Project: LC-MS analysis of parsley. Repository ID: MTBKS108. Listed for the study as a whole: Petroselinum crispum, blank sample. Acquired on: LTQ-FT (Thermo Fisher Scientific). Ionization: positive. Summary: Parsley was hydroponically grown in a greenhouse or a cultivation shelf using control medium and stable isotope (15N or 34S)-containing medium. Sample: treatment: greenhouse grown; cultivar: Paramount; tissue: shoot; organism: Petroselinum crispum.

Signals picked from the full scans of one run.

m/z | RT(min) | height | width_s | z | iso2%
828.497 | 50.87 | 1.8e5 | 18 | - | -
711.192 | 50.87 | 1.6e5 | 18 | - | -
405.747 | 50.87 | 9.9e4 | 18 | - | -
476.176 | 50.87 | 9.7e4 | 23 | - | -
565.152 | 50.87 | 5.8e4 | 34 | - | -
200.128 | 50.87 | 2.3e4 | 23 | - | -
584.264 | 50.87 | 1.6e4 | 18 | - | -
483.191 | 50.87 | 1.5e4 | 18 | - | -
462.233 | 50.95 | 1.6e5 | 24 | 1 | -
464.249 | 50.95 | 5.8e4 | 21 | - | -
416.210 | 50.95 | 2.7e4 | 18 | - | -
442.264 | 51.02 | 1.2e5 | 20 | 1 | -
525.197 | 51.09 | 1.3e5 | 16 | - | -
1285.299 | 51.09 | 5.7e4 | 23 | - | -
402.176 | 51.09 | 3.6e4 | 16 | - | -
1199.272 | 51.15 | 9.5e4 | 44 | 1 | 36
454.265 | 51.15 | 4.8e4 | 17 | - | -
637.268 | 51.15 | 3.8e4 | 13 | - | -
1227.313 | 51.15 | 2.1e4 | 27 | - | -
301.071 | 51.15 | 1.9e4 | 36 | - | -
696.215 | 51.21 | 1.6e5 | 23 | 1 | -
483.134 | 51.21 | 1.3e5 | 17 | - | -
445.279 | 51.21 | 1.1e5 | 18 | - | -
872.524 | 51.21 | 9.2e4 | 27 | - | -
501.145 | 51.21 | 7.5e4 | 17 | - | -
427.761 | 51.21 | 5.3e4 | 13 | - | -
548.925 | 51.21 | 1.1e4 | 22 | - | -
754.427 | 51.26 | 6.1e4 | 18 | 1 | -
693.278 | 51.26 | 6.0e4 | 18 | 1 | -
763.244 | 51.26 | 5.5e4 | 23 | - | -
653.336 | 51.26 | 4.0e4 | 24 | - | -
549.320 | 51.26 | 9.7e3 | 20 | - | -
818.214 | 51.31 | 2.1e5 | 15 | 1 | -
592.390 | 51.31 | 1.7e5 | 20 | 1 | -
693.164 | 51.31 | 6.5e4 | 20 | - | -
1229.279 | 51.31 | 3.4e4 | 40 | - | -
199.133 | 51.31 | 2.1e4 | 20 | - | -
596.254 | 51.39 | 1.2e5 | 24 | 1 | -
997.313 | 51.39 | 2.8e4 | 21 | - | -
644.068 | 51.39 | 2.6e4 | 28 | - | -
